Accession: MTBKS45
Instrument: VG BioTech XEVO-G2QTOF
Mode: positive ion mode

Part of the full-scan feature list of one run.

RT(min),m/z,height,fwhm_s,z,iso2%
6.27,111.522,6.5e2,1,-,-
6.28,109.023,4.0e2,0,-,-
6.30,90.506,5.3e2,2,-,-
6.30,171.151,3.7e2,2,-,-
6.30,112.519,4.1e2,1,-,-
6.31,159.962,3.4e2,2,-,-
6.32,113.018,3.9e2,1,-,-
6.33,156.967,3.5e2,4,-,-
6.33,137.985,3.8e2,3,-,-
6.35,90.506,5.4e2,2,-,-
6.35,158.003,5.0e2,3,-,-
6.36,98.512,3.6e2,3,-,-
6.37,207.065,4.3e2,0,-,-
6.37,213.148,3.5e2,1,-,-
6.38,159.963,3.4e2,1,-,-
6.38,199.993,3.3e2,1,-,-
6.38,171.994,5.9e2,7,-,-
6.38,112.521,4.0e2,1,-,-
6.39,90.506,6.7e2,1,-,-
6.39,159.966,3.4e2,1,-,-
6.40,154.991,5.9e2,1,-,-
6.40,171.149,4.4e2,3,-,-
6.42,90.503,4.9e2,1,-,-
6.43,199.989,4.9e2,1,-,-
6.44,91.505,3.6e2,1,-,-
6.44,111.986,3.6e2,1,-,-
6.44,171.995,5.5e2,1,-,-
6.45,113.964,5.0e2,3,-,-
6.46,171.992,5.0e2,1,-,-
6.46,98.513,4.1e2,1,-,-
6.46,137.988,4.8e2,3,-,-
6.47,110.521,4.2e2,1,-,-
6.47,113.017,4.2e2,0,-,-
6.48,111.522,7.0e2,3,-,-
6.48,199.985,3.7e2,1,-,-
6.48,156.966,3.4e2,2,-,-
6.48,90.507,6.2e2,3,-,-
6.48,171.994,5.7e2,2,-,-
6.48,171.150,4.2e2,1,-,-
6.49,147.973,3.3e2,0,-,-
6.49,112.520,3.9e2,1,-,-
6.49,436.232,3.7e2,2,-,-
6.50,90.503,6.4e2,1,-,-
6.50,241.885,3.4e2,3,-,-
6.50,90.510,3.4e2,1,-,-
6.50,113.018,4.2e2,2,-,-
6.51,112.520,3.5e2,1,-,-
6.52,159.966,4.1e2,3,-,-
6.52,171.151,3.6e2,2,-,-
6.52,436.236,3.5e2,1,-,-
6.52,113.966,5.4e2,2,-,-
6.53,96.961,4.8e2,1,-,-
6.54,91.503,4.3e2,1,-,-
6.54,113.018,4.3e2,2,-,-
6.55,199.989,7.2e2,1,-,-
6.55,141.983,3.6e2,2,-,-
6.56,199.988,4.6e2,3,-,-
6.57,171.994,6.2e2,2,-,-
6.57,169.978,7.4e2,6,-,-
6.57,137.989,5.5e2,2,-,-
6.58,159.965,4.2e2,2,-,-
6.59,96.962,4.5e2,1,-,-
6.60,90.505,5.6e2,1,-,-
6.60,91.504,4.7e2,1,-,-
6.60,141.959,8.2e2,6,1,30
6.61,102.127,3.5e2,1,-,-
6.62,199.990,3.7e2,1,-,-
6.62,98.512,4.7e2,4,-,-
6.62,158.003,4.7e2,11,-,-
6.62,140.996,3.6e2,2,-,-
6.63,154.991,6.9e2,3,-,-
6.63,112.520,3.4e2,2,-,-
6.63,113.017,3.7e2,5,-,-
6.64,171.149,3.5e2,3,-,-
6.64,141.984,3.5e2,2,-,-
6.65,113.966,3.5e2,1,-,-
6.66,98.514,4.4e2,2,-,-
6.66,111.985,3.7e2,3,-,-
6.67,199.989,5.2e2,2,-,-
6.68,113.964,5.7e2,8,-,-
6.69,96.963,3.4e2,2,-,-
6.69,110.521,3.8e2,0,-,-
6.69,199.990,4.1e2,1,-,-
6.70,156.967,4.2e2,2,-,-
6.70,112.521,4.2e2,2,-,-
6.72,171.152,3.8e2,2,-,-
6.73,199.989,5.1e2,8,-,-
6.73,159.965,3.8e2,2,-,-
6.73,171.150,4.4e2,4,-,-
6.73,96.962,3.8e2,1,-,-
6.74,186.985,3.8e2,1,-,-
6.74,89.507,8.5e2,5,-,-
6.75,141.983,3.9e2,2,-,-
6.78,186.982,3.8e2,2,1,-
6.78,98.513,3.4e2,2,-,-
6.79,143.958,4.1e2,2,-,-
6.79,112.518,5.6e2,3,-,-
6.79,171.994,7.5e2,3,-,-
6.79,159.962,3.3e2,4,-,-
6.79,137.988,3.8e2,1,-,-
6.80,110.523,4.1e2,2,-,-
6.81,154.991,5.9e2,2,-,-
6.81,116.071,8.6e2,10,-,-
6.82,156.967,4.1e2,5,-,-
6.82,158.000,4.3e2,1,-,-
6.83,96.962,3.8e2,2,-,-
6.83,91.505,3.9e2,2,-,-
6.83,111.522,7.1e2,7,-,-
6.84,96.960,3.8e2,1,-,-
6.85,113.017,5.0e2,1,-,-
6.85,159.965,4.5e2,2,-,-
6.86,110.521,4.1e2,1,-,-
6.87,141.956,5.9e2,1,-,-
6.87,91.504,3.7e2,2,-,-
6.88,110.524,4.5e2,1,-,-
6.88,171.150,3.8e2,3,-,-
6.88,154.995,3.3e2,1,-,-
6.88,199.992,5.1e2,1,-,-
6.88,102.129,4.2e2,1,-,-
6.89,154.988,4.1e2,1,-,-
6.90,113.964,4.8e2,1,-,-
6.91,98.512,3.6e2,1,-,-
6.92,169.976,4.9e2,1,-,-
6.92,159.965,4.3e2,2,-,-
6.93,113.018,5.1e2,1,-,-
6.93,96.961,4.2e2,0,-,-
6.93,154.987,3.6e2,2,-,-
6.94,186.982,4.2e2,5,-,-
6.94,111.524,6.8e2,1,-,-
6.94,110.521,4.8e2,3,-,-
6.95,90.507,8.3e2,4,-,-
6.95,91.505,4.8e2,1,-,-
6.96,115.965,3.9e2,1,-,-
6.96,156.966,3.5e2,2,-,-
6.97,91.502,4.3e2,1,-,-
6.98,102.129,3.4e2,1,-,-
6.99,154.991,5.5e2,1,-,-
6.99,90.502,4.2e2,2,-,-
6.99,112.520,4.0e2,2,-,-
6.99,110.521,4.1e2,2,-,-
7.01,111.984,3.5e2,1,-,-
7.02,141.985,4.1e2,1,-,-
7.02,158.003,4.7e2,2,-,-
7.02,159.964,3.8e2,2,-,-
7.03,193.161,5.3e2,1,-,-
7.03,211.171,3.6e2,4,-,-
7.03,171.149,4.0e2,1,-,-
7.03,98.512,3.6e2,3,-,-
7.04,113.960,3.4e2,2,-,-
7.05,113.020,3.6e2,1,-,-
7.05,156.966,3.8e2,4,-,-
7.06,193.159,6.4e2,3,-,-
7.06,91.503,5.9e2,1,-,-
7.06,111.522,7.1e2,1,-,-
7.06,158.006,5.5e2,1,-,-
7.06,171.150,4.0e2,1,-,-
7.07,128.953,4.9e2,1,-,-
7.07,96.961,3.8e2,1,-,-
7.08,175.149,6.1e2,4,-,-
7.08,141.984,3.8e2,2,-,-
7.08,137.988,5.1e2,6,-,-
7.09,156.968,4.4e2,1,-,-
7.09,111.523,6.6e2,1,-,-
7.10,91.504,5.2e2,0,-,-
7.10,175.148,3.7e2,1,-,-
7.10,110.522,5.0e2,1,-,-
7.10,515.193,3.5e2,1,-,-
7.10,112.519,4.9e2,4,-,-
7.12,182.128,3.7e2,2,-,-
7.13,156.965,4.8e2,1,-,-
7.13,199.132,4.5e2,1,-,-
7.13,223.988,3.7e2,1,-,-
7.13,159.964,3.6e2,4,-,-
7.13,241.884,3.4e2,2,-,-
7.14,163.112,3.5e2,2,-,-
7.14,156.968,4.1e2,3,-,-
7.14,111.522,6.9e2,3,-,-
7.15,140.995,3.4e2,1,-,-
7.15,141.986,3.5e2,1,-,-
7.16,130.010,4.4e2,1,-,-
7.16,186.983,4.7e2,1,-,-
7.17,156.994,3.8e2,1,-,-
7.18,91.505,3.8e2,1,-,-
7.18,159.964,3.8e2,2,-,-
7.18,258.280,3.6e2,1,-,-
7.18,143.958,4.5e2,1,-,-
7.18,140.997,3.5e2,2,-,-
7.18,98.513,4.0e2,2,-,-
7.18,199.132,7.3e2,2,-,-
7.19,158.004,5.2e2,3,-,-
7.19,169.978,7.1e2,7,-,-
7.19,113.017,5.9e2,1,-,-
7.20,141.985,3.8e2,1,-,-
7.20,159.960,3.3e2,1,-,-
7.20,111.522,6.8e2,1,-,-
7.20,154.991,6.5e2,3,1,-
7.20,137.988,3.4e2,3,-,-
7.21,241.885,3.5e2,2,-,-
7.21,113.964,5.0e2,2,-,-
7.22,130.009,3.5e2,3,-,-
7.22,110.524,4.3e2,1,-,-
7.23,171.150,3.8e2,4,-,-
7.23,113.966,3.9e2,1,-,-
7.23,96.961,4.7e2,1,-,-
7.23,199.988,4.6e2,4,-,-
7.24,98.514,4.3e2,0,-,-
7.24,282.909,3.4e2,1,-,-
7.24,258.279,3.4e2,2,-,-
7.24,91.507,3.5e2,1,-,-
7.24,112.519,4.5e2,1,-,-
7.25,199.990,5.2e2,1,-,-
7.25,171.993,4.9e2,6,-,-
7.25,186.983,4.1e2,1,-,-
7.26,140.996,3.6e2,1,-,-
7.27,141.985,4.5e2,0,-,-
7.27,154.992,4.8e2,3,-,-
7.31,156.967,3.5e2,1,-,-
7.31,434.167,4.4e2,2,-,-
7.31,214.091,4.7e2,3,-,-
7.32,325.238,6.3e2,5,-,-
7.32,96.961,3.3e2,1,-,-
7.32,186.985,3.4e2,1,-,-
7.32,159.966,3.4e2,1,-,-
7.33,171.150,4.1e2,3,-,-
7.33,241.884,3.9e2,3,-,-
7.34,110.522,4.7e2,1,-,-
7.35,169.978,6.0e2,4,-,-
7.35,158.005,3.7e2,1,-,-
7.35,140.997,3.7e2,4,-,-
7.35,241.887,4.0e2,2,-,-
7.36,156.968,4.1e2,2,-,-
7.36,98.513,3.8e2,1,-,-
7.37,434.164,4.3e2,1,-,-
7.38,98.513,3.6e2,1,-,-
7.38,96.962,3.3e2,5,-,-
7.39,186.981,3.6e2,2,-,-
7.39,91.507,3.5e2,1,-,-
7.39,112.519,4.8e2,2,-,-
7.40,90.501,4.3e2,1,-,-
7.40,159.964,3.4e2,1,-,-
7.41,199.985,3.9e2,1,-,-
7.42,141.984,4.6e2,2,-,-
7.42,89.507,8.6e2,4,-,-
7.42,156.966,4.4e2,2,-,-
7.42,186.982,4.8e2,3,-,-
7.42,112.522,3.9e2,1,-,-
7.43,199.989,5.1e2,7,-,-
7.43,171.149,3.7e2,1,-,-
7.44,228.269,7.8e2,4,-,-
7.44,158.001,3.5e2,1,-,-
7.44,113.965,4.9e2,1,-,-
7.44,158.004,4.4e2,1,-,-
7.44,91.505,4.3e2,2,-,-
7.45,137.988,4.1e2,2,-,-
7.46,158.003,3.5e2,1,-,-
7.46,156.992,4.7e2,0,-,-
7.47,112.522,3.9e2,1,-,-
7.47,110.522,4.4e2,1,-,-
7.48,199.986,4.5e2,2,-,-
7.48,90.504,5.0e2,1,-,-
7.48,141.984,4.4e2,1,-,-
7.48,171.151,3.8e2,0,-,-
7.49,115.965,3.8e2,1,-,-
7.49,154.988,3.8e2,1,-,-
7.50,91.505,4.2e2,1,-,-
7.50,186.982,3.5e2,1,-,-
7.51,241.886,4.2e2,1,-,-
7.52,186.978,3.4e2,1,-,-
7.52,182.986,6.5e2,2,-,-
7.52,158.003,4.4e2,6,-,-
7.53,199.989,4.2e2,4,-,-
7.53,98.513,3.8e2,1,-,-
7.54,325.238,3.4e2,2,-,-
7.54,182.984,4.4e2,1,-,-
7.54,113.964,4.4e2,4,-,-
7.55,186.982,3.6e2,4,-,-
7.56,140.998,4.1e2,1,-,-
7.56,241.887,3.4e2,1,-,-
7.56,110.521,4.9e2,1,-,-
7.57,186.985,4.3e2,1,-,-
7.58,112.520,5.8e2,2,-,-
7.58,169.979,4.2e2,1,-,-
7.58,241.883,3.5e2,1,-,-
7.58,91.503,3.4e2,4,-,-
7.59,171.147,3.5e2,3,-,-
7.59,98.513,4.5e2,1,-,-
7.60,128.952,8.0e2,5,-,-
7.60,199.989,4.9e2,1,-,-
7.60,169.976,4.5e2,2,-,-
7.61,156.966,3.6e2,2,-,-
7.63,199.989,3.9e2,1,-,-
7.63,171.994,5.4e2,1,-,-
7.63,325.236,4.3e2,1,-,-
7.63,171.152,4.1e2,0,-,-
7.63,130.007,3.5e2,1,-,-
7.64,112.521,5.0e2,1,-,-
7.64,112.518,6.0e2,1,-,-
7.64,141.983,3.9e2,2,-,-
7.64,91.505,3.7e2,1,-,-
7.64,353.134,5.5e2,1,2,-
7.66,325.238,7.9e2,4,-,-
7.66,169.978,5.7e2,12,-,-
7.66,140.996,3.7e2,4,-,-
7.67,90.501,3.4e2,1,-,-
7.67,154.991,5.3e2,2,-,-
7.68,102.128,4.6e2,1,-,-
7.68,91.504,4.2e2,2,-,-
7.68,137.988,3.8e2,1,-,-
7.69,353.137,4.9e2,4,2,-
7.69,89.507,8.4e2,3,-,-
7.69,233.189,3.7e2,2,1,-
7.70,186.983,4.6e2,2,1,-
7.70,353.141,3.5e2,1,-,-
7.70,199.990,5.9e2,1,-,-
7.70,169.980,5.6e2,1,-,-
7.70,140.996,3.8e2,2,-,-
7.71,102.129,3.4e2,1,-,-
7.71,182.986,7.1e2,3,-,-
7.72,325.235,6.8e2,1,1,-
7.72,137.988,3.9e2,1,-,-
7.72,150.027,6.1e2,4,-,-
7.72,171.993,4.5e2,3,-,-
7.72,233.193,3.6e2,2,-,-
7.73,171.147,3.5e2,0,-,-
7.74,98.513,4.0e2,3,-,-
7.74,141.984,3.9e2,2,-,-
7.74,448.247,4.8e2,3,-,-
7.74,223.097,3.9e2,1,-,-
7.75,178.058,8.0e2,3,-,-
7.75,307.227,4.6e2,1,-,-
7.75,241.886,3.5e2,2,-,-
7.75,110.523,4.7e2,1,-,-
7.76,178.059,4.9e2,2,-,-
7.76,182.963,3.5e2,1,-,-
7.77,448.242,4.1e2,1,-,-
7.77,491.287,5.0e2,1,-,-
7.78,113.964,4.1e2,2,-,-
7.78,113.018,7.7e2,2,-,-
7.79,448.249,4.6e2,2,-,-
7.79,491.297,8.1e2,4,-,-
7.82,141.984,3.9e2,6,-,-
7.82,110.522,3.8e2,2,-,-
7.82,199.987,3.4e2,2,-,-
7.82,154.991,5.8e2,5,-,-
7.82,140.997,3.8e2,4,-,-
7.82,171.991,3.6e2,3,-,-
7.83,186.982,5.0e2,8,-,-
7.83,102.128,3.6e2,1,-,-
7.84,491.290,5.3e2,1,-,-
7.84,353.136,4.4e2,3,-,-
7.84,491.304,4.0e2,1,-,-
7.85,325.237,5.6e2,1,-,-
7.85,491.297,4.0e2,1,-,-
7.85,113.020,6.2e2,1,-,-
7.86,325.242,8.5e2,1,1,-
7.86,171.148,4.3e2,0,-,-
7.86,140.998,3.5e2,1,-,-
7.86,112.520,6.1e2,2,-,-
7.86,241.882,3.6e2,1,-,-
7.86,159.966,3.5e2,1,-,-
7.86,158.004,4.3e2,1,-,-
7.86,336.289,3.9e2,3,-,-
7.86,102.128,3.6e2,1,-,-
7.87,171.994,3.8e2,1,-,-
7.88,325.238,7.7e2,5,-,-
7.88,233.192,4.3e2,3,-,-
7.89,90.502,4.6e2,1,-,-
7.89,91.505,4.1e2,2,-,-
7.89,113.019,3.8e2,1,-,-
7.89,110.522,3.8e2,1,-,-
7.90,99.514,4.2e2,1,-,-
7.90,1045.585,3.6e2,0,-,-
7.90,1045.322,3.5e2,1,-,-
7.90,171.150,3.4e2,3,-,-
7.91,199.989,3.9e2,3,-,-
7.91,353.139,3.6e2,2,-,-
7.91,171.993,3.5e2,1,-,-
7.91,91.502,4.4e2,1,-,-
7.91,241.884,3.5e2,2,-,-
7.92,110.523,3.4e2,1,-,-
7.93,156.965,3.4e2,1,-,-
7.93,233.193,3.4e2,1,-,-
7.93,112.520,5.8e2,3,-,-
7.93,448.250,4.9e2,3,1,-
7.93,141.983,3.8e2,2,-,-
7.94,241.888,3.6e2,1,-,-
7.95,158.003,3.5e2,2,-,-
7.96,111.524,7.6e2,1,-,-
7.96,98.513,3.7e2,2,-,-
7.96,154.992,6.9e2,1,-,-
7.97,491.298,6.6e2,6,-,-
7.97,201.976,3.8e2,1,-,-
7.98,199.989,4.4e2,4,-,-
7.98,186.982,4.2e2,1,-,-
7.99,112.520,6.0e2,2,-,-
7.99,171.994,4.6e2,3,-,-
8.00,201.979,3.8e2,1,-,-
8.00,158.006,4.8e2,1,-,-
8.00,141.984,4.4e2,3,-,-
8.02,156.992,3.4e2,2,-,-
